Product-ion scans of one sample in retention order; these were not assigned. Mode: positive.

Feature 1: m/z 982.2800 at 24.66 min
Ion m/z	height
147.066	26
149.045	84
207.032	14
221.085	100
222.085	24
223.080	13
225.043	53
239.095	30
266.999	18
281.052	98
282.052	23
283.048	33
285.010	25
299.062	50
300.063	20
301.061	19
341.019	74
342.020	31
343.016	35
355.071	64
356.072	21
357.069	26
359.031	41
360.029	18
361.026	24
415.040	28
416.037	15
417.036	22

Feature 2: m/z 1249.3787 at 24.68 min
Ion m/z	height
140.850	4
163.060	6
197.894	4
207.069	5
223.064	10
223.781	4
237.080	100
238.080	20
239.077	12
336.860	4
533.811	4
559.678	4
574.150	4
611.682	3
653.091	4
978.357	5
1008.638	4
1056.361	4

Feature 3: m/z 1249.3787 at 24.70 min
Ion m/z	height
163.061	5
207.070	5
222.091	3
223.064	10
225.042	4
236.102	3
237.080	100
238.080	18
249.732	3
281.052	4
311.099	4
351.277	2
369.161	3
376.660	2
392.918	2
409.245	3
432.929	3
553.781	3
558.927	3
582.358	3
586.158	2
778.057	3
830.323	3
885.621	3
955.571	3
1015.693	2
1087.173	3
1117.541	3

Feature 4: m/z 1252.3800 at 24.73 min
Ion m/z	height
125.138	5
136.152	6
173.158	6
213.259	6
234.988	6
237.080	100
238.081	30
239.077	21
269.801	7
273.085	7
311.104	7
385.740	6
411.751	6
511.882	6
768.829	7
906.637	8
963.853	6
996.751	7
1037.286	7
1169.171	6
1170.341	7

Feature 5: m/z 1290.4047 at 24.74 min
Ion m/z	height
349.413	60
728.614	58
877.209	18
973.204	31
1025.669	13
1136.892	100
1147.716	57
1236.885	49
1249.714	41
1273.901	33

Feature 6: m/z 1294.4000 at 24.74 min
Ion m/z	height
408.315	30
433.007	21
548.858	8
556.351	12
642.623	22
646.865	20
886.768	31
902.951	12
930.934	15
1002.629	13
1043.195	33
1072.962	15
1124.519	17
1126.298	20
1153.042	23
1209.477	100
1234.220	23
1236.939	65
1240.023	61
1245.318	91
1246.200	15
1254.621	16
1259.472	12
1265.822	37
1277.032	40

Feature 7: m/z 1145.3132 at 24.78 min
Ion m/z	height
149.010	5
149.080	5
154.149	5
159.828	5
170.035	5
203.840	5
207.066	6
237.080	100
238.080	13
239.076	12
270.177	5
661.143	5
669.743	5
820.213	6
985.993	6

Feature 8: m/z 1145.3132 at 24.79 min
Ion m/z	height
237.039	100
238.167	28
281.030	13
311.130	23
312.099	6
340.943	10
355.100	31
355.990	11
371.050	17
372.134	8
385.058	14
386.115	6
429.126	20
430.128	16
445.105	12
459.095	9
460.214	12
502.454	6
503.239	10
519.197	8
532.859	7
534.218	8
608.192	6
651.641	7
681.203	8
682.201	14
755.260	6
1112.325	19

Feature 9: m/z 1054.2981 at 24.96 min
Ion m/z	height
141.871	5
147.066	20
149.045	59
207.032	15
209.013	7
221.085	92
225.043	44
239.095	18
266.999	19
281.052	85
285.011	26
299.062	55
324.986	5
326.969	12
341.019	60
344.977	14
355.071	100
359.030	46
389.711	4
400.935	5
400.988	15
415.038	33
415.664	5
429.088	12
486.406	5
698.362	4
705.006	5
801.964	4

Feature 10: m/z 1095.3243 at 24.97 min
Ion m/z	height
512.430	8
732.692	11
756.606	25
814.648	36
888.671	8
937.937	8
1035.784	21
1038.913	11
1075.816	28
1076.886	22
1078.013	30
1078.733	100
1079.947	62

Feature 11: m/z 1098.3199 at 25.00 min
Ion m/z	height
832.353	20
846.528	14
915.913	11
1034.849	32
1038.547	24
1039.840	100
1074.793	17
1075.729	49
1080.136	21

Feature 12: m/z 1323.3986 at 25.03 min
Ion m/z	height
149.045	4
163.061	6
207.032	3
207.069	6
221.084	3
223.064	11
224.064	2
225.044	4
237.080	100
238.080	18
239.077	10
281.051	3
311.099	6

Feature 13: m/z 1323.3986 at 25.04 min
Ion m/z	height
149.045	3
163.061	5
207.032	2
207.069	6
221.085	3
223.064	11
225.044	4
237.080	100
238.081	18
281.052	4
311.099	5
355.068	2

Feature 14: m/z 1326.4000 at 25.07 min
Ion m/z	height
93.911	5
149.045	9
161.022	5
223.063	11
237.080	100
238.081	32
239.077	16
383.067	6
457.095	6
467.876	5
484.461	6
494.987	5
515.234	6
546.888	5
773.557	5
874.566	6
1114.835	6

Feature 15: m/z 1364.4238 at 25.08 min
Ion m/z	height
433.365	18
623.681	19
821.161	10
865.971	7
931.832	5
1214.734	11
1233.243	37
1302.889	20
1304.313	12
1326.126	20
1335.208	18
1347.235	7
1364.434	100

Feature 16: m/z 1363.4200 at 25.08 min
Ion m/z	height
724.654	23
825.478	23
855.964	34
884.906	16
994.591	34
1132.278	45
1153.007	24
1160.105	27
1166.796	15
1214.016	74
1220.560	10
1261.647	65
1277.898	24
1300.319	37
1300.953	26
1304.870	72
1305.763	10
1316.777	16
1325.284	47
1327.317	17
1328.187	43
1330.650	6
1337.041	26
1346.128	100

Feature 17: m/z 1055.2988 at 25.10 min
Ion m/z	height
221.139	5
250.017	4
267.007	12
269.009	6
281.041	39
282.092	15
283.034	12
299.126	9
327.027	6
341.002	15
342.106	12
343.016	6
355.043	100
356.032	50
357.111	44
371.180	5
415.323	5
429.061	58
430.158	26
431.196	27
502.029	4
503.141	25
504.168	17
505.259	20
577.309	8
579.259	9
1038.634	13
1039.411	31

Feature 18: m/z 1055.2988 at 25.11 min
Ion m/z	height
248.958	4
251.083	5
265.061	3
267.062	13
269.101	3
281.086	48
282.052	16
284.969	5
295.247	5
299.043	11
300.159	3
324.998	5
340.964	14
342.122	8
355.076	100
356.149	50
369.202	2
371.157	2
415.259	7
429.168	48
430.191	31
490.067	3
503.109	38
504.267	37
577.185	6
578.224	7
1037.005	4
1038.189	34

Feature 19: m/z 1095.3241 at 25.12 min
Ion m/z	height
638.669	36
652.569	22
762.039	26
870.895	28
895.886	10
946.418	30
962.552	24
978.470	16
1022.001	9
1045.913	17
1062.639	8
1074.683	72
1076.128	100
1077.113	65
1078.118	45
1078.834	31
1080.346	28

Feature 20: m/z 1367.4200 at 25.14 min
Ion m/z	height
1015.534	11
1030.894	30
1064.137	25
1107.812	18
1266.349	36
1278.198	84
1291.572	36
1309.342	100
1318.374	9
1323.225	13
1325.403	86
1336.941	17
1348.955	43
1349.746	50
1351.557	6
1355.058	64

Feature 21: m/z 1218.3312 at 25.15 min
Ion m/z	height
119.054	4
157.964	3
207.068	9
213.231	3
223.064	11
237.080	100
238.080	19
281.052	7
333.710	3
341.024	4
355.071	6
457.053	3
519.495	3
534.971	4
851.988	4
860.969	4
1097.326	4

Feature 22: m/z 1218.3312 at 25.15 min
Ion m/z	height
267.084	13
281.121	20
311.115	51
312.108	21
341.104	23
355.119	54
356.135	23
371.136	29
372.038	13
385.247	18
429.167	56
430.153	53
445.216	25
459.140	13
460.216	16
503.150	23
504.194	28
520.260	18
607.168	26
608.232	25
681.237	14
682.270	18
755.235	13
756.316	28
830.353	15
1178.047	12
1186.278	100
1187.518	15

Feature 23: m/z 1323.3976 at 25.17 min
Ion m/z	height
96.970	4
106.029	4
223.064	13
237.080	100
238.080	21
239.078	8
264.116	4
264.131	4
278.924	4
386.441	4
442.328	4
478.154	4
483.889	5
501.441	4
600.534	4
651.648	4
711.475	5
722.919	4
791.018	4
1064.721	4
1109.737	5
1228.636	4

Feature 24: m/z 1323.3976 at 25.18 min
Ion m/z	height
120.076	4
163.060	5
168.035	3
207.070	9
223.064	11
225.046	4
237.080	100
238.082	13
281.060	4
311.093	5
312.094	4
372.805	4
378.775	4
422.671	4
467.014	4
500.812	4
575.288	4
593.326	4
616.410	4
645.042	3
654.293	4
1088.802	4

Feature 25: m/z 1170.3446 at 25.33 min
Ion m/z	height
519.329	92
609.575	9
786.597	26
823.905	24
837.914	12
840.878	32
919.518	16
920.308	19
921.055	27
997.287	26
1002.484	26
1035.221	8
1045.187	16
1048.107	15
1049.067	19
1052.917	12
1086.259	21
1111.099	55
1111.873	21
1112.637	71
1114.842	9
1125.203	20
1128.026	18
1133.924	18
1150.694	8
1153.128	100
1154.347	60

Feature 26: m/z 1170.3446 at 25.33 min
Ion m/z	height
409.269	7
519.373	100
606.851	8
662.348	9
805.698	5
876.009	12
921.112	7
999.153	10
1007.992	10
1010.151	7
1020.345	13
1036.717	7
1037.841	9
1057.052	7
1059.015	9
1087.537	8
1109.511	6
1110.549	40
1111.706	5
1126.103	4
1128.449	4
1133.948	4
1135.097	7
1136.202	10
1149.971	19
1152.952	42
1153.883	5
1161.433	8

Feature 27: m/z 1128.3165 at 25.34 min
Ion m/z	height
147.066	23
149.045	72
207.033	17
221.085	100
222.084	21
225.044	63
226.044	12
239.096	18
267.000	23
281.052	88
282.052	23
285.011	27
299.062	51
300.060	17
326.965	12
341.018	61
342.019	20
344.974	12
355.071	91
356.071	39
359.030	49
360.032	18
400.985	20
401.985	10
415.038	26
416.040	12
429.089	14
430.088	9

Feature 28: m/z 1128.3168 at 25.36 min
Ion m/z	height
94.089	5
147.066	17
149.045	67
159.869	5
207.033	18
221.085	100
225.044	48
239.095	23
267.001	20
281.052	79
285.011	32
290.097	6
299.062	48
337.036	6
341.018	75
344.978	13
355.071	92
359.030	55
400.989	19
415.040	26
418.995	7
429.088	12
473.054	6
626.456	5
750.709	6
781.627	5
841.285	6
1090.231	6

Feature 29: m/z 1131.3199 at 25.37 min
Ion m/z	height
267.033	16
269.147	6
281.071	32
282.039	17
283.017	11
299.098	6
324.986	8
327.072	6
341.041	28
342.163	16
343.151	12
355.094	83
356.089	64
357.068	43
358.154	24
429.078	100
430.111	81
431.096	73
432.174	30
503.159	20
504.208	25
505.194	21
506.204	11
578.297	7
579.306	6
1098.416	7
1113.874	24
1114.493	34

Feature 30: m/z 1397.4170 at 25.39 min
Ion m/z	height
163.059	3
164.917	4
191.876	3
201.980	3
207.067	4
223.064	14
237.080	100
238.080	17
239.075	7
285.238	4
316.823	3
465.166	4
500.083	3
518.026	4
684.430	3
807.608	3
840.716	3
945.282	3
1083.230	3
1113.659	4

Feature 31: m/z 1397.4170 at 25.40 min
Ion m/z	height
124.119	2
132.867	2
138.056	2
148.180	2
149.044	4
163.061	5
207.070	7
221.086	4
223.064	10
237.080	100
238.081	14
311.101	4
311.873	2
312.102	2
381.111	2
386.949	2
597.094	2
1066.152	3
1169.900	2
1363.672	2

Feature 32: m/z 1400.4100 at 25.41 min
Ion m/z	height
107.967	4
130.048	4
136.913	4
165.904	4
207.070	7
223.064	11
237.080	100
238.081	28
239.077	18
368.061	4
370.941	4
398.327	4
499.423	4
547.532	4
592.580	5
649.906	4
785.321	6
1042.210	6
1180.182	4
1323.083	4

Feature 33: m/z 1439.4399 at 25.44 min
Ion m/z	height
481.405	35
1141.926	99
1288.662	18
1351.109	59
1383.708	33
1394.999	27
1407.958	64
1421.121	53
1422.621	66
1429.447	100

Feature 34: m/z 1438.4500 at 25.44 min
Ion m/z	height
535.522	38
813.754	43
901.930	20
902.746	17
1046.817	21
1047.540	29
1071.116	15
1282.349	24
1371.184	32
1372.350	100
1376.564	5
1380.313	52
1386.887	83
1391.446	57
1401.332	38
1429.024	30

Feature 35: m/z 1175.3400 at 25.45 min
Ion m/z	height
363.427	7
534.476	47
671.575	17
729.523	29
809.691	21
942.265	12
967.399	29
1021.311	32
1096.822	39
1112.114	33
1114.836	25
1116.115	47
1117.790	86
1126.492	48
1137.056	20
1139.048	18
1140.346	14
1146.809	54
1157.547	77
1158.302	100

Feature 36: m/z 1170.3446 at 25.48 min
Ion m/z	height
282.066	45
518.194	44
936.176	21
1039.023	24
1053.057	71
1114.895	100
1126.930	46

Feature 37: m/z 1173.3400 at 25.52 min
Ion m/z	height
468.333	18
711.696	100
789.627	53
841.567	14
892.670	44
939.365	21
941.711	56
986.333	10
1072.891	42
1096.001	43
1117.229	9
1134.734	27
1137.977	87
1143.054	27
1154.893	38
1155.963	15
1157.077	15
1165.219	46

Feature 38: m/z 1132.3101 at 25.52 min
Ion m/z	height
266.997	23
268.983	11
281.107	43
282.021	14
282.877	18
298.874	12
341.092	30
342.055	21
343.097	18
355.143	87
356.026	56
357.102	100
358.079	24
359.177	10
371.148	15
429.080	72
430.036	65
431.093	87
432.079	44
433.077	29
503.081	19
504.116	18
505.144	22
506.062	29
579.174	15
654.054	9
1114.057	11
1115.026	26

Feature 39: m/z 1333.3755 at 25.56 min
Ion m/z	height
881.800	22
908.752	16
953.923	16
971.870	29
975.873	25
996.094	17
1102.968	25
1144.052	24
1148.477	23
1187.617	16
1205.070	28
1217.999	64
1223.875	51
1234.935	29
1249.030	78
1260.158	30
1270.982	27
1273.801	25
1276.505	42
1279.901	40
1285.240	64
1288.979	27
1297.729	16
1298.706	20
1314.975	53
1316.233	100
1317.037	63
1324.949	67

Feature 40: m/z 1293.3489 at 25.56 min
Ion m/z	height
109.086	4
112.986	3
149.045	8
208.070	3
221.084	4
223.065	12
225.046	6
235.006	4
237.080	100
238.080	19
239.078	13
281.049	8
311.103	4
312.103	3
322.275	3
332.757	3
355.076	5
393.979	4
437.920	4
456.345	3
543.835	4
583.309	3
622.512	3
781.617	4
799.840	3
1009.177	3
1075.888	3
1147.551	4

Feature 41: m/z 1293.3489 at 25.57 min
Ion m/z	height
281.031	33
311.121	78
313.103	25
340.959	25
355.089	100
356.068	29
357.204	27
371.143	32
373.094	22
385.191	21
429.149	66
445.181	34
447.102	23
503.004	46
504.160	32
505.124	21
533.337	20
607.198	26
683.157	20
1022.982	22
1040.964	27
1041.985	35
1233.868	30
1236.884	44
1244.339	20
1256.417	26
1261.329	68
1276.867	39

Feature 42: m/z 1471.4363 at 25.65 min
Ion m/z	height
149.045	5
163.061	4
207.032	3
207.069	8
221.085	2
223.064	17
224.065	2
225.044	4
237.080	100
238.080	17
239.076	8
281.051	4
299.061	2
311.099	6

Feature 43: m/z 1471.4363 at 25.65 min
Ion m/z	height
1127.334	2
1200.419	5
1201.392	6
1420.625	3
1421.803	21
1422.615	56
1423.347	100

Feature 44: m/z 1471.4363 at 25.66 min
Ion m/z	height
108.082	4
149.047	4
207.069	9
223.064	17
225.043	9
237.080	100
238.079	16
311.100	6
325.182	5
326.920	5
348.887	5
374.130	5
508.444	6
513.965	6
552.423	5
601.732	5
601.792	5
610.957	6
764.457	5
826.025	4
1193.381	5
1372.952	5
1376.475	5

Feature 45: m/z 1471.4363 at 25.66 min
Ion m/z	height
1126.388	3
1199.656	4
1200.377	7
1408.191	2
1420.792	19
1421.650	48
1422.352	100

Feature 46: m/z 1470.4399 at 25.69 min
Ion m/z	height
903.304	2
977.301	3
1051.226	3
1125.151	5
1199.191	11
1419.360	5
1420.732	69
1421.345	100

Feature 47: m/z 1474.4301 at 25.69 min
Ion m/z	height
1201.400	2
1202.464	5
1203.464	9
1422.985	5
1423.762	10
1424.773	88
1425.424	100

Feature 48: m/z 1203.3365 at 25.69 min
Ion m/z	height
147.066	22
149.045	80
207.033	25
221.085	100
222.085	16
225.043	66
226.043	13
239.096	34
266.999	25
281.052	95
282.052	28
283.050	14
285.010	42
299.062	55
300.063	16
326.966	14
341.018	75
342.018	26
343.016	22
344.977	16
355.070	62
356.072	25
357.068	14
359.029	46
360.030	20
400.985	18
415.038	22
416.039	13

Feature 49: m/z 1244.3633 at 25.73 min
Ion m/z	height
1181.283	56
1184.132	28
1199.756	17
1225.956	40
1227.047	100

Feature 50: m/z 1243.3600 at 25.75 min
Ion m/z	height
797.607	8
955.201	19
1049.929	40
1155.303	24
1182.972	19
1194.390	19
1209.980	70
1225.379	100
1226.163	50
1226.971	23

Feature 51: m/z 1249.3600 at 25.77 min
Ion m/z	height
429.985	44
503.035	28
593.352	15
707.717	34
756.545	52
781.336	17
841.238	19
904.193	44
928.649	14
953.308	30
1015.219	21
1076.967	12
1106.978	32
1115.239	25
1188.976	18
1190.248	43
1192.036	37
1196.062	35
1196.819	45
1200.347	100
1205.221	35
1209.135	31
1210.140	26
1211.225	57
1213.994	24
1225.161	15
1230.679	40
1231.806	84

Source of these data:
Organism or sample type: Homo sapiens
Instrument: LTQ Velos ETD
This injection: material: cerebrospinal fluid; clinical group: reference population, no known metabolic disease; method: LC-MS/MS lipidomics, positive mode
Data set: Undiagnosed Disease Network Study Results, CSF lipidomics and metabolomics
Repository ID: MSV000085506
